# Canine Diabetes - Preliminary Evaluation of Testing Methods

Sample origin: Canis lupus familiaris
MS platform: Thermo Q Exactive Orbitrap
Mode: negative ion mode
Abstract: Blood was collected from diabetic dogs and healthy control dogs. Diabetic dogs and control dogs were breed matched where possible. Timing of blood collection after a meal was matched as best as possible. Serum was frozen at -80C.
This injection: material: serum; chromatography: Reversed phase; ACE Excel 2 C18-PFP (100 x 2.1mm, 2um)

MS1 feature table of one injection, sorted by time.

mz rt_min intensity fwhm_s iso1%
223.046 1.29 3.7e4 13 -
145.062 1.29 3.3e4 3 -
92.928 1.31 9.2e4 34 -
92.025 1.31 5.2e4 18 -
83.013 1.31 4.8e4 18 -
246.971 1.31 4.1e4 20 -
91.028 1.32 7.9e4 9 -
157.037 1.32 4.0e4 3 -
129.031 1.32 3.7e4 3 -
146.046 1.33 2.2e5 4 -
204.980 1.33 1.4e5 18 -
178.054 1.33 1.3e5 3 -
257.819 1.33 8.5e4 7 -
110.025 1.33 5.1e4 40 -
424.920 1.33 4.7e4 18 -
333.007 1.33 3.5e4 4 -
221.030 1.35 2.2e5 7 -
184.036 1.35 9.0e4 3 -
144.923 1.35 6.5e4 8 -
311.025 1.35 6.4e4 6 -
284.918 1.35 4.0e4 16 -
101.007 1.35 4.0e4 19 -
374.912 1.35 3.4e4 15 -
299.917 1.35 3.4e4 7 -
289.017 1.35 3.3e4 3 -
351.057 1.36 2.8e5 6 15
180.034 1.36 6.3e4 6 -
166.924 1.36 6.2e4 30 -
111.020 1.38 3.7e5 4 -
291.083 1.38 3.3e5 4 11
245.078 1.38 2.3e5 4 -
144.030 1.38 2.2e5 6 -
148.944 1.38 5.3e4 28 -
117.056 1.38 5.0e4 21 -
173.020 1.38 4.3e4 3 -
335.073 1.39 2.1e5 4 -
103.015 1.39 1.1e5 79 -
169.018 1.39 9.6e4 7 -
121.030 1.39 5.5e4 60 -
344.880 1.39 4.7e4 18 -
170.833 1.39 3.4e4 10 -
278.001 1.40 3.0e5 4 9
221.941 1.40 1.5e5 15 -
293.974 1.40 1.0e5 5 -
215.067 1.40 7.6e4 4 -
266.945 1.40 7.0e4 6 -
97.004 1.40 7.0e4 6 -
273.917 1.40 5.7e4 4 -
215.033 1.40 5.1e4 13 -
291.959 1.40 4.7e4 4 -
345.989 1.40 4.7e4 6 -
267.973 1.40 4.5e4 4 -
175.072 1.40 4.5e4 3 -
158.847 1.40 4.1e4 14 -
275.913 1.40 3.5e4 4 -
164.039 1.41 2.0e5 10 -
132.995 1.41 1.8e5 5 -
210.972 1.41 9.9e4 5 -
321.991 1.41 9.7e4 4 -
260.021 1.41 9.3e4 4 -
284.018 1.41 6.4e4 5 -
206.002 1.41 5.6e4 4 -
288.950 1.41 5.0e4 6 -
131.999 1.41 4.4e4 6 -
138.031 1.41 3.9e4 9 -
204.033 1.41 3.7e4 3 -
94.980 1.41 3.5e4 10 -
195.033 1.43 9.7e4 3 -
131.046 1.43 5.6e4 3 -
202.969 1.43 5.0e4 51 -
197.022 1.43 3.2e4 9 -
341.029 1.44 1.7e5 4 -
311.050 1.44 1.4e5 4 -
153.030 1.44 8.1e4 5 -
355.039 1.44 7.7e4 4 -
301.020 1.44 5.8e4 3 -
305.063 1.44 5.3e4 4 -
126.936 1.44 5.2e4 11 -
160.025 1.44 4.9e4 5 -
128.933 1.44 3.4e4 6 -
241.047 1.44 3.3e4 2 -
373.019 1.44 3.3e4 3 -
134.047 1.45 7.4e4 4 -
223.076 1.45 7.0e4 4 -
298.917 1.47 2.6e5 19 16
204.088 1.47 1.4e5 5 -
320.915 1.47 7.6e4 20 -
426.875 1.47 3.9e4 18 -
203.983 1.47 3.4e4 18 -
89.011 1.48 1.7e5 8 -
224.963 1.48 4.6e4 18 -
164.957 1.48 3.4e4 33 -
257.819 1.49 9.9e4 5 -
197.808 1.51 1.7e5 5 -
195.811 1.51 1.3e5 5 -
255.822 1.51 1.1e5 5 -
199.805 1.51 8.5e4 5 -
158.979 1.51 5.0e4 31 -
180.900 1.51 4.4e4 23 -
146.939 1.52 1.5e5 56 -
